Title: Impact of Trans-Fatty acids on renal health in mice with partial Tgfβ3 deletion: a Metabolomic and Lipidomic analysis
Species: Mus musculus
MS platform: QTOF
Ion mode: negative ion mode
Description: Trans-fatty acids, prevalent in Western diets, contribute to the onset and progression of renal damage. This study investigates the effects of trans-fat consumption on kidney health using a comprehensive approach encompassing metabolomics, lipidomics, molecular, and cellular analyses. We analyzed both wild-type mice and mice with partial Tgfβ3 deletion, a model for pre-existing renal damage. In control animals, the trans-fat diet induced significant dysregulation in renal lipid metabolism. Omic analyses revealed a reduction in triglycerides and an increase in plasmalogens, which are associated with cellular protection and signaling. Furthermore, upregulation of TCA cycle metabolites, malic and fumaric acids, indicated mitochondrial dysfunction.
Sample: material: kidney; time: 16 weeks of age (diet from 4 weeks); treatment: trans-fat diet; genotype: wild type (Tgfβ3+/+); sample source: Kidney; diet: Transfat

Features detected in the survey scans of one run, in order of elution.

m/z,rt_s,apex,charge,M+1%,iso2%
908.596,1018,1.5e3,-,-,-
962.142,1018,1.3e3,-,-,-
814.384,1018,1.1e3,-,-,-
800.558,1019,2.7e3,-,-,-
965.617,1019,2.1e3,-,-,-
772.582,1019,1.9e3,-,-,-
1178.778,1019,1.1e3,1,69,-
1024.660,1020,1.7e3,-,-,-
1036.565,1020,1.2e3,-,-,-
968.578,1021,2.7e3,-,-,-
828.094,1022,1.7e3,-,-,-
1054.147,1022,1.2e3,-,-,-
178.978,1023,3.3e3,-,-,-
754.076,1023,2.1e3,-,-,-
962.562,1023,9.6e2,-,-,-
878.513,1024,1.5e3,-,-,-
830.093,1024,1.3e3,-,-,-
930.586,1024,1.1e3,-,-,-
702.543,1025,3.0e3,-,-,-
968.101,1026,1.4e3,-,-,-
756.074,1026,1.0e3,-,-,-
829.095,1027,1.3e3,-,-,-
979.130,1028,1.6e3,1,58,-
1198.802,1028,1.3e3,1,91,-
703.547,1028,1.3e3,-,-,-
860.588,1028,9.7e2,-,-,-
253.919,1029,2.0e3,-,-,-
90.998,1029,1.3e3,-,-,-
224.965,1030,1.8e3,-,-,-
270.971,1030,1.5e3,-,-,-
884.623,1030,1.4e3,-,-,-
704.558,1031,1.4e3,-,-,-
294.182,1031,1.0e3,-,-,-
917.655,1031,9.9e2,-,-,-
527.446,1032,1.3e3,-,-,-
970.717,1032,9.5e2,-,-,-
1084.711,1033,1.8e3,1,73,-
950.602,1033,1.1e3,-,-,-
110.981,1034,1.5e3,-,-,-
187.941,1034,1.4e3,-,-,-
784.443,1035,3.5e3,1,45,-
729.490,1035,3.5e3,1,45,-
760.434,1035,1.7e3,1,55,48
766.384,1036,2.6e3,1,50,-
847.652,1036,2.4e3,1,51,-
765.389,1036,1.7e3,-,-,-
727.493,1036,1.3e3,-,-,-
770.464,1037,1.6e3,1,49,-
741.510,1037,1.5e3,-,-,-
912.536,1037,1.5e3,-,-,-
896.637,1037,1.3e3,-,-,-
236.951,1037,9.8e2,-,-,-
921.483,1037,9.7e2,-,-,-
163.923,1038,2.0e3,-,-,-
860.678,1038,1.4e3,-,-,-
922.491,1038,1.1e3,-,-,-
145.897,1039,1.1e3,-,-,-
885.625,1039,1.0e3,-,-,-
682.056,1039,9.5e2,-,-,-
685.562,1040,1.4e3,-,-,-
764.385,1041,3.7e3,-,-,-
795.635,1041,1.2e3,-,-,-
747.561,1041,9.7e2,-,-,-
845.634,1041,9.4e2,-,-,-
1337.867,1041,9.3e2,1,93,-
189.932,1042,1.1e3,-,-,-
131.951,1042,1.0e3,-,-,-
814.576,1042,1.0e3,-,-,-
908.618,1042,9.9e2,-,-,-
68.996,1042,9.2e2,-,-,-
1000.582,1043,1.5e3,-,-,-
96.939,1043,9.7e2,-,-,-
870.665,1045,1.0e3,1,70,-
969.101,1045,9.7e2,-,-,-
1036.156,1046,1.8e3,-,-,-
988.930,1046,1.1e3,-,-,-
960.604,1047,2.7e3,1,64,32
117.930,1048,1.3e3,-,-,-
967.103,1048,1.3e3,-,-,-
1023.177,1048,1.3e3,-,-,-
1001.587,1048,1.2e3,-,-,-
1047.936,1048,9.5e2,-,-,-
805.505,1048,9.2e2,-,-,-
1028.123,1048,9.2e2,1,80,-
460.001,1049,1.0e3,-,-,-
122.931,1049,9.7e2,-,-,-
533.021,1050,1.2e3,-,-,-
812.661,1050,9.4e2,-,-,-
858.661,1051,4.0e3,-,-,-
748.525,1051,3.2e3,-,-,-
755.076,1051,1.2e3,-,-,-
1022.177,1051,1.2e3,-,-,-
255.010,1051,1.0e3,-,-,-
252.997,1051,9.4e2,-,-,-
1037.158,1052,1.4e3,-,-,-
761.510,1052,1.3e3,-,-,-
1026.128,1052,1.2e3,-,-,-
820.588,1052,1.1e3,-,-,-
201.897,1052,1.0e3,-,-,-
373.954,1053,3.2e3,-,-,-
746.526,1053,3.0e3,-,-,-
618.583,1053,2.3e3,1,46,-
991.632,1053,1.7e3,1,66,-
734.560,1053,1.1e3,-,-,-
161.894,1053,1.1e3,-,-,-
831.496,1053,1.0e3,-,-,-
743.449,1054,1.5e3,-,-,-
447.977,1054,1.4e3,-,-,-
745.447,1054,9.7e2,-,-,-
160.841,1054,9.7e2,-,-,-
670.030,1054,9.2e2,-,-,-
876.688,1055,3.2e3,1,33,-
1042.121,1055,1.7e3,1,77,-
1038.154,1055,1.3e3,1,66,-
264.965,1056,3.7e3,-,-,-
375.951,1056,1.6e3,-,-,-
374.955,1056,1.1e3,-,-,-
329.029,1056,9.9e2,-,-,-
162.839,1056,9.2e2,-,-,-
355.029,1057,2.3e3,-,-,-
845.678,1057,1.7e3,-,-,-
328.956,1057,1.4e3,-,-,-
607.039,1057,1.4e3,-,-,-
814.561,1057,1.3e3,-,-,-
925.651,1057,1.2e3,1,73,-
926.601,1057,1.1e3,-,-,-
890.691,1058,2.1e3,1,60,-
797.553,1058,1.0e3,-,-,-
256.935,1058,9.8e2,-,-,-
943.671,1058,9.1e2,-,-,-
1050.150,1059,3.5e3,-,-,-
1053.148,1059,1.8e3,-,-,-
829.504,1059,1.7e3,1,58,-
803.506,1059,1.0e3,-,-,-
848.430,1060,2.4e3,1,46,45
858.458,1060,1.7e3,1,63,-
838.402,1060,1.3e3,1,61,80
180.900,1060,1.2e3,-,-,-
521.993,1060,1.0e3,-,-,-
924.649,1061,2.8e3,-,-,-
730.571,1061,2.6e3,1,40,-
1110.170,1061,9.1e2,1,97,-
824.546,1062,1.3e3,-,-,-
295.992,1062,1.2e3,-,-,-
768.542,1062,1.1e3,-,-,-
166.995,1062,1.0e3,-,-,-
846.560,1063,2.0e3,1,58,-
956.610,1063,1.8e3,1,54,-
652.588,1063,1.6e3,-,-,-
1044.118,1063,9.9e2,-,-,-
755.504,1064,4.1e3,-,-,-
243.890,1064,1.1e3,-,-,-
846.631,1064,1.1e3,-,-,-
129.936,1065,1.2e3,-,-,-
914.549,1065,1.1e3,-,-,-
1180.792,1066,2.4e3,1,64,-
786.449,1066,2.0e3,1,55,54
737.592,1066,1.1e3,-,-,-
756.507,1067,1.7e3,-,-,-
121.029,1067,1.2e3,-,-,-
768.532,1067,1.0e3,-,-,-
796.479,1068,2.3e3,1,46,-
753.507,1068,2.0e3,-,-,-
174.878,1068,1.0e3,-,-,-
680.575,1069,4.2e3,-,-,-
707.594,1069,4.1e3,1,48,-
772.541,1069,3.0e3,-,-,-
644.598,1069,2.0e3,1,39,-
827.431,1069,1.9e3,-,-,-
679.507,1069,1.7e3,-,-,-
911.647,1069,1.3e3,1,61,-
326.903,1069,9.2e2,-,-,-
758.591,1070,2.9e3,1,46,-
817.401,1070,1.8e3,-,-,-
743.455,1070,1.5e3,1,56,-
772.457,1070,1.3e3,-,-,-
848.509,1070,1.2e3,-,-,-
104.929,1070,9.9e2,-,-,-
689.536,1071,2.2e3,1,42,-
225.007,1071,1.1e3,-,-,-
294.182,1071,1.1e3,-,-,-
888.461,1071,9.7e2,-,-,-
765.526,1071,9.6e2,-,-,-
780.585,1072,2.8e3,-,-,-
815.404,1072,2.3e3,-,-,-
426.968,1072,1.9e3,-,-,-
754.508,1072,1.0e3,-,-,-
680.510,1072,9.7e2,-,-,-
241.058,1073,1.1e3,-,-,-
57.951,1073,9.6e2,-,-,-
816.399,1074,3.4e3,-,-,-
876.623,1074,3.3e3,1,62,32
1000.578,1074,9.6e2,-,-,-
172.991,1075,1.1e3,-,-,-
710.630,1076,3.4e3,1,52,-
781.590,1076,1.3e3,-,-,-
1071.703,1076,1.1e3,-,-,-
850.953,1076,1.1e3,-,-,-
963.605,1076,1.0e3,-,-,-
93.035,1077,9.4e2,-,-,-
1035.620,1078,1.9e3,1,64,-
900.949,1078,9.5e2,-,-,-
1030.598,1078,9.1e2,-,-,-
863.685,1079,1.7e3,1,66,-
842.669,1079,1.3e3,-,-,-
1095.931,1079,1.2e3,-,-,-
1070.701,1080,1.8e3,-,-,-
1044.571,1080,1.0e3,1,92,-
187.941,1080,9.9e2,-,-,-
874.697,1081,3.9e3,-,-,-
771.637,1081,2.5e3,1,47,-
821.628,1081,1.6e3,1,59,55
969.637,1081,1.0e3,-,-,-
998.567,1081,9.1e2,-,-,-
754.575,1082,3.5e3,1,52,-
1052.149,1082,3.0e3,-,-,-
976.584,1082,2.5e3,1,89,44
867.629,1082,2.0e3,-,-,-
962.607,1082,1.5e3,-,-,-
772.580,1082,1.5e3,1,58,-
961.616,1083,1.3e3,-,-,-
999.572,1083,1.2e3,-,-,-
830.094,1083,1.0e3,-,-,-
281.986,1084,1.3e3,-,-,-
1029.601,1084,9.7e2,-,-,-
231.931,1084,9.4e2,-,-,-
225.917,1085,9.4e2,-,-,-
900.592,1088,1.1e3,-,-,-
181.926,1089,1.4e3,-,-,-
164.929,1089,1.3e3,-,-,-
188.947,1090,9.2e2,-,-,-
962.139,1092,1.0e3,-,-,-
826.677,1093,1.4e3,1,57,-
872.682,1094,2.3e3,1,71,-
1118.136,1094,9.4e2,-,-,-
221.025,1094,9.1e2,-,-,-
680.057,1095,2.2e3,-,-,-
835.624,1095,1.0e3,-,-,-
768.399,1096,1.0e3,-,-,-
1051.151,1097,3.2e3,-,-,-
776.430,1097,1.9e3,1,46,40
767.492,1097,1.3e3,1,60,64
786.456,1097,1.2e3,-,-,-
766.401,1097,1.1e3,-,-,-
974.620,1098,3.5e3,1,52,-
681.058,1099,1.3e3,-,-,-
695.595,1099,1.2e3,-,-,-
968.101,1099,1.1e3,-,-,-
668.574,1099,1.1e3,-,-,-
201.896,1099,9.6e2,-,-,-
777.522,1100,2.3e3,-,-,-
57.951,1100,1.0e3,-,-,-
381.232,1100,9.8e2,-,-,-
225.916,1101,1.0e3,-,-,-
122.931,1101,1.0e3,-,-,-
812.465,1102,9.8e2,-,-,-
807.520,1103,1.9e3,-,-,-
781.520,1103,1.5e3,-,-,-
781.588,1103,1.0e3,-,-,-
1028.124,1103,1.0e3,-,-,-
826.444,1104,3.1e3,1,57,-
816.416,1104,2.3e3,1,46,62
836.473,1104,1.9e3,1,56,-
967.102,1104,1.1e3,-,-,-
734.591,1105,3.2e3,1,46,-
698.630,1105,1.4e3,1,55,-
745.465,1105,1.4e3,-,-,-
736.570,1105,1.0e3,-,-,-
747.462,1105,1.0e3,-,-,-
822.495,1105,9.8e2,-,-,-
620.599,1106,2.6e3,1,45,-
752.546,1106,1.4e3,-,-,-
833.512,1106,1.2e3,-,-,-
198.892,1106,9.3e2,-,-,-
748.541,1107,2.7e3,1,51,91
840.601,1107,1.2e3,-,-,-
1026.129,1108,1.0e3,1,84,-
728.640,1108,9.4e2,-,-,-
1040.125,1109,1.8e3,1,97,-
1097.196,1109,1.3e3,-,-,-
763.528,1109,9.7e2,-,-,-
199.900,1111,2.1e3,-,-,-
819.632,1111,9.9e2,-,-,-
370.003,1113,2.2e3,-,-,-
145.897,1113,9.7e2,-,-,-
1112.171,1114,1.4e3,1,65,-
1003.602,1115,2.2e3,-,-,-
1110.174,1115,1.6e3,-,-,-
166.866,1115,1.4e3,-,-,-
608.038,1115,1.1e3,-,-,-
131.951,1115,1.1e3,-,-,-
1098.189,1115,1.0e3,-,-,-
339.988,1116,1.6e3,-,-,-
1025.586,1116,1.1e3,-,-,-
835.677,1116,9.3e2,-,-,-
606.038,1117,2.9e3,-,-,-
860.634,1117,1.7e3,-,-,-
221.025,1117,9.4e2,-,-,-
797.653,1118,1.9e3,1,56,-
988.623,1118,1.5e3,1,58,-
1005.604,1118,9.8e2,-,-,-
1023.180,1118,9.3e2,-,-,-
96.939,1119,9.1e2,-,-,-
848.651,1120,1.3e3,-,-,-
859.526,1120,9.4e2,-,-,-
874.670,1120,9.2e2,-,-,-
924.673,1121,1.7e3,-,-,-
1002.598,1123,2.0e3,-,-,-
1061.636,1123,1.7e3,1,57,-
1052.690,1123,1.2e3,1,64,-
1096.195,1123,1.1e3,-,-,-
1004.607,1123,1.0e3,-,-,-
762.586,1123,9.8e2,-,-,-
713.593,1123,9.3e2,-,-,-
802.445,1124,2.3e3,-,-,-
994.652,1124,2.3e3,-,-,-
792.416,1124,1.8e3,1,52,-
804.445,1124,1.3e3,-,-,-
958.622,1124,1.2e3,1,76,-
57.951,1125,1.2e3,-,-,-
757.516,1125,9.9e2,-,-,-
1094.929,1126,4.1e3,-,-,-
812.472,1126,1.5e3,-,-,-
128.933,1126,9.3e2,-,-,-
993.649,1127,4.1e3,-,-,-
803.447,1127,1.2e3,-,-,-
794.414,1128,1.2e3,-,-,-
117.931,1128,1.1e3,-,-,-
987.630,1128,1.1e3,-,-,-
818.067,1128,9.6e2,-,-,-
255.010,1130,1.1e3,-,-,-
861.684,1130,1.1e3,-,-,-
607.040,1131,1.5e3,-,-,-
668.619,1132,2.1e3,1,48,-
861.672,1132,1.0e3,-,-,-
756.590,1135,1.4e3,-,-,-
533.021,1136,1.6e3,-,-,-
1127.167,1137,1.8e3,-,-,-
1124.169,1138,2.4e3,-,-,-
981.648,1138,9.9e2,-,-,-
265.972,1139,1.6e3,-,-,-
1111.175,1139,1.3e3,-,-,-
145.897,1139,1.1e3,-,-,-
231.930,1139,9.4e2,-,-,-
760.607,1140,4.1e3,1,50,-
762.585,1140,1.4e3,1,59,-
1044.118,1140,1.0e3,-,-,-
787.537,1140,9.6e2,-,-,-
774.557,1141,4.2e3,1,54,82
646.614,1141,3.4e3,1,43,-
859.524,1141,1.5e3,-,-,-
790.547,1141,1.3e3,-,-,-
877.700,1142,3.6e3,1,57,-
1125.170,1142,2.2e3,-,-,-
914.665,1142,1.6e3,-,-,-
771.482,1143,2.0e3,1,61,79
1117.139,1144,1.3e3,-,-,-
860.532,1144,1.1e3,-,-,-
913.662,1146,2.6e3,-,-,-
218.871,1146,1.1e3,-,-,-
892.086,1146,9.3e2,-,-,-
413.001,1146,9.1e2,-,-,-
779.541,1148,3.1e3,1,47,-
769.506,1149,2.1e3,1,50,-
670.591,1149,1.4e3,-,-,-
920.649,1150,1.3e3,1,70,-
697.610,1150,1.3e3,-,-,-
765.623,1150,1.3e3,-,-,-
682.056,1150,1.1e3,-,-,-
294.182,1150,1.0e3,-,-,-
180.917,1150,9.2e2,-,-,-
327.185,1151,1.1e3,-,-,-
252.997,1152,1.1e3,-,-,-
967.100,1152,9.5e2,-,-,-
202.930,1152,9.2e2,-,-,-
94.918,1153,9.8e2,-,-,-
1114.146,1154,1.7e3,1,91,-
1102.142,1154,1.7e3,-,-,-
1104.134,1155,1.0e3,-,-,-
1116.140,1157,2.1e3,-,-,-
460.001,1157,1.3e3,-,-,-
670.029,1157,1.2e3,-,-,-
340.985,1157,1.1e3,-,-,-
1101.146,1158,1.4e3,-,-,-
329.958,1158,9.5e2,-,-,-
459.002,1159,1.9e3,-,-,-
449.971,1160,1.3e3,-,-,-
1103.142,1160,1.2e3,-,-,-
220.976,1162,3.2e3,-,-,-
254.936,1162,2.8e3,-,-,-
385.981,1162,2.7e3,1,24,-
117.932,1162,9.8e2,-,-,-
734.372,1163,9.7e2,-,-,-
294.182,1163,9.1e2,-,-,-
338.984,1165,4.2e3,-,-,-
596.008,1165,1.4e3,-,-,-
160.975,1165,1.1e3,-,-,-
170.871,1165,9.5e2,-,-,-
329.029,1166,1.2e3,-,-,-
534.019,1166,1.0e3,-,-,-
